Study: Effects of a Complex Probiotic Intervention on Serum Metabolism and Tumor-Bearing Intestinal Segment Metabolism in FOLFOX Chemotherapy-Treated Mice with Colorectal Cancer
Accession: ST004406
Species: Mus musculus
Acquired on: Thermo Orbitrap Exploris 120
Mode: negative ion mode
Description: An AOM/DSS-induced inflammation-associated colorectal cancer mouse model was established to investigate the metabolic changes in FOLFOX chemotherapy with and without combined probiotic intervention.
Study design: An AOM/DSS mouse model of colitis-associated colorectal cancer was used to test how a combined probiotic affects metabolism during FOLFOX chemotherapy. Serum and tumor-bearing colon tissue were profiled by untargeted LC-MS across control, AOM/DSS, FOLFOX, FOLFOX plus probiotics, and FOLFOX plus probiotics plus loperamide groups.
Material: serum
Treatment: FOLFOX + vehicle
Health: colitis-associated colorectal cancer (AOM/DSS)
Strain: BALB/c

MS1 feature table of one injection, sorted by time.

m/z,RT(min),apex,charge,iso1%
696.492,0.64,7.7e5,-,-
712.525,0.64,7.6e5,-,-
496.244,0.64,7.5e5,-,-
241.071,0.64,7.2e5,-,-
760.488,0.64,6.9e5,-,-
918.563,0.64,6.3e5,-,-
777.522,0.64,5.5e5,-,-
940.551,0.64,5.2e5,-,-
242.055,0.64,5.2e5,-,-
753.521,0.64,4.9e5,-,-
77.836,0.64,4.9e5,-,-
88.064,0.64,4.8e5,-,-
82.168,0.64,4.7e5,-,-
80.727,0.64,4.5e5,-,-
77.612,0.64,4.1e5,-,-
520.406,0.64,3.7e5,-,-
240.159,0.64,3.6e5,-,-
549.449,0.64,3.5e5,-,-
254.174,0.64,3.4e5,-,-
491.372,0.64,3.3e5,-,-
90.027,0.64,2.8e5,-,-
82.504,0.65,2.2e6,-,-
287.221,0.65,2.2e6,-,-
509.237,0.65,2.0e6,1,31
359.184,0.65,1.9e6,1,25
920.581,0.65,1.8e6,1,51
327.231,0.65,1.6e6,-,-
117.070,0.65,1.6e6,-,-
79.389,0.65,1.5e6,-,-
303.231,0.65,1.4e6,1,19
329.231,0.65,1.4e6,-,-
283.190,0.65,1.4e6,-,-
507.221,0.65,1.3e6,1,37
770.564,0.65,1.3e6,-,-
239.127,0.65,1.3e6,-,-
253.216,0.65,1.2e6,-,-
892.551,0.65,1.1e6,-,-
335.221,0.65,1.0e6,-,-
503.263,0.65,9.5e5,-,-
82.616,0.65,9.3e5,-,-
211.096,0.65,8.4e5,-,-
521.418,0.65,8.2e5,-,-
351.216,0.65,8.1e5,-,-
227.200,0.65,8.1e5,-,-
389.267,0.65,8.0e5,-,-
145.050,0.65,7.9e5,-,-
916.558,0.65,7.7e5,-,-
252.159,0.65,7.6e5,-,-
147.044,0.65,7.3e5,-,-
712.488,0.65,7.2e5,-,-
107.050,0.65,7.0e5,-,-
127.947,0.65,6.9e5,-,-
944.583,0.65,6.6e5,-,-
461.326,0.65,6.0e5,-,-
166.050,0.65,5.8e5,-,-
277.216,0.65,5.7e5,-,-
690.503,0.65,5.4e5,-,-
80.951,0.65,5.0e5,-,-
86.024,0.65,4.9e5,-,-
834.581,0.65,4.8e5,-,-
857.514,0.65,4.7e5,-,-
269.247,0.65,4.6e5,-,-
250.143,0.65,4.6e5,-,-
214.143,0.65,4.5e5,-,-
157.122,0.65,4.2e5,-,-
852.537,0.65,4.1e5,-,-
136.040,0.65,4.0e5,-,-
309.278,0.65,4.0e5,-,-
493.387,0.65,3.9e5,-,-
772.576,0.65,3.8e5,-,-
517.387,0.65,3.8e5,-,-
964.627,0.65,3.6e5,-,-
931.567,0.65,3.4e5,-,-
285.061,0.65,3.3e5,-,-
125.035,0.65,3.2e5,-,-
267.122,0.65,2.7e5,-,-
241.216,0.65,2.5e5,-,-
349.236,0.66,1.8e6,-,-
101.060,0.66,1.7e6,-,-
237.060,0.66,1.5e6,-,-
163.039,0.66,1.5e6,-,-
201.148,0.66,1.3e6,-,-
173.008,0.66,1.2e6,-,-
147.011,0.66,1.1e6,-,-
888.592,0.66,1.0e6,1,65
226.143,0.66,9.8e5,-,-
199.133,0.66,9.3e5,-,-
145.013,0.66,8.0e5,-,-
339.056,0.66,7.8e5,-,-
119.016,0.66,7.5e5,-,-
215.001,0.66,7.4e5,-,-
206.012,0.66,6.6e5,-,-
557.285,0.66,5.9e5,-,-
795.546,0.66,5.9e5,-,-
237.112,0.66,5.8e5,-,-
175.024,0.66,5.8e5,-,-
233.029,0.66,5.4e5,-,-
500.285,0.66,5.3e5,-,-
162.055,0.66,5.3e5,-,-
455.262,0.66,5.1e5,-,-
268.154,0.66,4.8e5,-,-
633.859,0.66,4.6e5,2,59
946.562,0.66,4.6e5,-,-
76.970,0.66,4.6e5,-,-
832.563,0.66,4.4e5,1,65
325.183,0.66,4.4e5,-,-
269.174,0.66,4.2e5,-,-
311.167,0.66,4.0e5,-,-
327.216,0.66,3.9e5,-,-
836.560,0.66,3.7e5,-,-
349.200,0.66,3.4e5,-,-
239.057,0.66,3.3e5,-,-
855.499,0.66,3.2e5,-,-
843.549,0.66,3.1e5,-,-
948.574,0.66,2.9e5,-,-
351.055,0.66,2.9e5,-,-
297.242,0.66,2.8e5,-,-
449.325,0.66,2.6e5,-,-
555.270,0.67,1.9e6,1,29
157.086,0.67,1.5e6,-,-
132.074,0.67,1.0e6,-,-
942.577,0.67,9.8e5,-,-
349.149,0.67,8.9e5,-,-
511.252,0.67,8.8e5,-,-
357.263,0.67,7.9e5,-,-
461.309,0.67,7.7e5,-,-
994.615,0.67,7.0e5,1,57
239.077,0.67,6.8e5,-,-
871.686,0.67,6.3e5,-,-
119.034,0.67,6.3e5,-,-
377.231,0.67,4.9e5,-,-
245.117,0.67,4.9e5,-,-
859.531,0.67,4.7e5,-,-
527.283,0.67,4.2e5,-,-
259.190,0.67,3.7e5,-,-
256.076,0.67,3.5e5,-,-
930.563,0.67,3.5e5,-,-
357.081,0.67,3.1e5,-,-
505.278,0.67,3.1e5,-,-
934.597,0.68,2.1e6,1,54
898.576,0.68,2.1e6,-,-
459.294,0.68,1.7e6,1,29
433.278,0.68,1.6e6,1,25
986.636,0.68,1.5e6,1,47
531.270,0.68,1.4e6,-,-
270.169,0.68,1.3e6,-,-
355.086,0.68,1.3e6,-,-
761.577,0.68,1.2e6,1,47
281.050,0.68,1.2e6,-,-
369.299,0.68,1.0e6,-,-
215.013,0.68,9.6e5,-,-
1012.656,0.68,9.5e5,1,47
337.149,0.68,8.2e5,-,-
914.548,0.68,7.8e5,1,66
299.076,0.68,7.7e5,-,-
962.630,0.68,6.5e5,-,-
483.305,0.68,6.1e5,-,-
901.540,0.68,5.7e5,-,-
455.140,0.68,5.0e5,-,-
229.143,0.68,4.3e5,-,-
125.060,0.68,4.1e5,-,-
507.305,0.68,4.1e5,-,-
184.060,0.68,4.0e5,-,-
960.616,0.68,3.6e5,-,-
335.133,0.68,3.3e5,-,-
195.050,0.68,3.0e5,-,-
435.221,0.68,3.0e5,-,-
405.113,0.68,3.0e5,-,-
331.076,0.69,1.9e6,1,15
290.061,0.69,1.2e6,-,-
926.606,0.69,9.5e5,-,-
265.040,0.69,7.5e5,-,-
296.060,0.69,5.2e5,-,-
186.055,0.69,4.1e5,-,-
309.069,0.69,3.9e5,-,-
485.248,0.69,3.2e5,-,-
172.990,0.69,2.7e5,-,-
249.024,0.69,2.7e5,-,-
415.178,0.69,2.4e5,-,-
236.022,0.69,2.4e5,-,-
337.235,0.69,2.0e5,-,-
187.133,0.70,1.3e6,-,-
172.957,0.70,9.1e5,-,-
511.302,0.70,7.3e5,-,-
375.252,0.70,7.1e5,-,-
247.132,0.70,3.0e5,-,-
389.289,0.70,2.7e5,-,-
975.604,0.70,1.7e5,-,-
179.055,0.70,1.5e5,-,-
255.159,0.71,1.4e6,-,-
161.045,0.71,6.9e5,-,-
190.035,0.71,6.8e5,-,-
232.923,0.71,5.6e5,-,-
439.231,0.71,5.4e5,-,-
102.019,0.71,5.0e5,-,-
335.150,0.71,4.0e5,-,-
191.072,0.71,3.8e5,-,-
367.283,0.71,3.2e5,-,-
91.040,0.71,2.8e5,-,-
297.064,0.71,2.8e5,-,-
